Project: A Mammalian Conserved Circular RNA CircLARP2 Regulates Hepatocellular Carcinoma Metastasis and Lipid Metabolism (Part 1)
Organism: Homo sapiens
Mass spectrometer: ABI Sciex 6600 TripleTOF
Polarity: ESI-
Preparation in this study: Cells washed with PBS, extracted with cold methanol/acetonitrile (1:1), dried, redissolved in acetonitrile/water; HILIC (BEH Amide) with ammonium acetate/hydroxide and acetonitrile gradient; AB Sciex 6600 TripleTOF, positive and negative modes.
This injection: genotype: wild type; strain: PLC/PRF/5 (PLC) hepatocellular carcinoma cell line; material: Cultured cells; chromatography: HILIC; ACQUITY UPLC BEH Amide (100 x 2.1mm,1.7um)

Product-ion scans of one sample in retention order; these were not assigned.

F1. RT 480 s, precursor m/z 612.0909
96.967 Th / 12;
143.052 Th / 23;
160.003 Th / 12;
165.060 Th / 12;
197.060 Th / 23;
227.071 Th / 23;
231.048 Th / 12;
233.058 Th / 12;
253.047 Th / 100;
254.054 Th / 23;
255.050 Th / 12;
259.023 Th / 23;
271.044 Th / 58;
271.071 Th / 12;
272.067 Th / 23;
272.083 Th / 23;
272.106 Th / 12;
303.021 Th / 23;
304.062 Th / 23;
305.038 Th / 35;
305.055 Th / 23;
306.082 Th / 46;
307.036 Th / 23;
307.073 Th / 23;
308.074 Th / 35;
322.040 Th / 23;
340.041 Th / 46;
492.154 Th / 23

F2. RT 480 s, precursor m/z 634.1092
78.959 Th / 79;
96.969 Th / 22;
111.023 Th / 100;
134.048 Th / 73;
135.050 Th / 9;
158.926 Th / 13;
174.984 Th / 17;
192.988 Th / 17;
210.997 Th / 13;
254.946 Th / 13;
272.953 Th / 28;
287.003 Th / 25;
288.008 Th / 9;
289.034 Th / 9;
305.016 Th / 66;
328.049 Th / 30;
346.053 Th / 17;
384.982 Th / 34;
385.980 Th / 13;
442.061 Th / 13;
442.078 Th / 22;
443.069 Th / 13;
522.043 Th / 22;
566.531 Th / 44;
566.561 Th / 22;
593.014 Th / 13;
595.141 Th / 17;
611.045 Th / 76

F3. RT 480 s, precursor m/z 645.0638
78.963 Th / 50;
96.970 Th / 25;
111.012 Th / 25;
111.022 Th / 50;
134.051 Th / 75;
174.979 Th / 50;
192.976 Th / 25;
272.944 Th / 25;
287.000 Th / 25;
304.052 Th / 25;
305.018 Th / 50;
312.937 Th / 25;
322.047 Th / 75;
323.031 Th / 50;
328.046 Th / 25;
366.973 Th / 25;
384.984 Th / 75;
402.079 Th / 25;
402.984 Th / 25;
403.003 Th / 50;
406.951 Th / 25;
448.989 Th / 25;
480.549 Th / 25;
483.109 Th / 50;
521.497 Th / 25;
546.915 Th / 50;
627.268 Th / 50;
645.062 Th / 100

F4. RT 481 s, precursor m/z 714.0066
78.956 Th / 6;
272.960 Th / 12;
286.974 Th / 6;
286.991 Th / 6;
287.005 Th / 23;
328.039 Th / 12;
384.973 Th / 18;
392.910 Th / 6;
402.981 Th / 6;
403.991 Th / 6;
408.000 Th / 18;
522.052 Th / 6;
601.986 Th / 6;
616.050 Th / 100;
616.096 Th / 6;
616.957 Th / 12;
617.038 Th / 6;
671.013 Th / 6;
684.368 Th / 6;
696.026 Th / 12;
696.842 Th / 6;
711.765 Th / 6

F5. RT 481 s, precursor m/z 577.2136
78.961 Th / 32;
96.976 Th / 24;
111.025 Th / 10;
158.923 Th / 10;
176.937 Th / 73;
178.937 Th / 5;
178.969 Th / 5;
200.939 Th / 5;
208.981 Th / 14;
210.999 Th / 5;
218.951 Th / 14;
218.959 Th / 5;
238.988 Th / 5;
244.926 Th / 10;
254.987 Th / 32;
272.951 Th / 14;
272.965 Th / 10;
298.033 Th / 5;
305.018 Th / 19;
323.029 Th / 38;
324.022 Th / 5;
336.981 Th / 5;
352.970 Th / 32;
353.976 Th / 10;
384.976 Th / 31;
385.972 Th / 5;
402.998 Th / 100;
533.012 Th / 19

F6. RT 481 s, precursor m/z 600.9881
111.019 Th / 5;
158.921 Th / 4;
254.993 Th / 19;
305.018 Th / 5;
323.029 Th / 52;
384.982 Th / 4;
402.992 Th / 100;
424.973 Th / 18;
579.024 Th / 50

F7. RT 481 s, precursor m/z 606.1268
78.959 Th / 7;
158.928 Th / 9;
176.932 Th / 5;
260.954 Th / 5;
272.953 Th / 18;
282.037 Th / 40;
300.042 Th / 13;
305.018 Th / 8;
323.026 Th / 26;
362.000 Th / 33;
384.984 Th / 100;
385.980 Th / 6;
402.992 Th / 44

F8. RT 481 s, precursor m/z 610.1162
209.052 Th / 5;
225.056 Th / 5;
253.045 Th / 16;
259.019 Th / 5;
271.062 Th / 23;
272.093 Th / 16;
272.958 Th / 6;
282.037 Th / 17;
300.045 Th / 5;
303.024 Th / 5;
304.062 Th / 6;
305.035 Th / 8;
306.074 Th / 13;
323.042 Th / 5;
338.054 Th / 18;
343.991 Th / 5;
350.106 Th / 5;
362.000 Th / 18;
384.973 Th / 31;
402.992 Th / 12;
548.102 Th / 5;
592.108 Th / 6;
606.064 Th / 100;
607.071 Th / 8

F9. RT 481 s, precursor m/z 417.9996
78.957 Th / 40;
96.971 Th / 100;
110.031 Th / 40;
111.007 Th / 20;
128.035 Th / 40;
158.923 Th / 40;
176.943 Th / 100;
240.047 Th / 40;
330.146 Th / 20

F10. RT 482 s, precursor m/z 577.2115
78.954 Th / 8;
78.966 Th / 16;
96.967 Th / 23;
111.017 Th / 16;
148.964 Th / 8;
158.924 Th / 23;
176.935 Th / 100;
202.981 Th / 8;
208.979 Th / 8;
236.969 Th / 8;
238.994 Th / 8;
244.924 Th / 8;
254.989 Th / 78;
255.997 Th / 8;
272.955 Th / 8;
290.958 Th / 8;
305.018 Th / 16;
306.018 Th / 16;
323.034 Th / 31;
336.967 Th / 8;
352.975 Th / 63;
353.944 Th / 8;
384.981 Th / 31;
402.992 Th / 77;
403.994 Th / 8;
533.005 Th / 23;
533.018 Th / 8

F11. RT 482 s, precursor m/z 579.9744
111.022 Th / 5;
158.924 Th / 7;
254.991 Th / 21;
255.995 Th / 11;
306.020 Th / 5;
323.029 Th / 30;
324.030 Th / 37;
384.981 Th / 5;
385.988 Th / 6;
402.992 Th / 69;
403.997 Th / 100

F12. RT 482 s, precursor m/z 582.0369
78.960 Th / 9;
96.970 Th / 5;
111.025 Th / 10;
112.022 Th / 5;
158.924 Th / 14;
254.993 Th / 36;
255.991 Th / 30;
256.994 Th / 13;
258.000 Th / 6;
305.016 Th / 9;
306.018 Th / 9;
307.021 Th / 4;
323.024 Th / 42;
324.037 Th / 48;
325.030 Th / 18;
326.039 Th / 18;
385.001 Th / 5;
385.994 Th / 10;
386.994 Th / 6;
388.001 Th / 6;
402.992 Th / 55;
403.991 Th / 100;
404.997 Th / 51;
405.996 Th / 60;
580.025 Th / 51
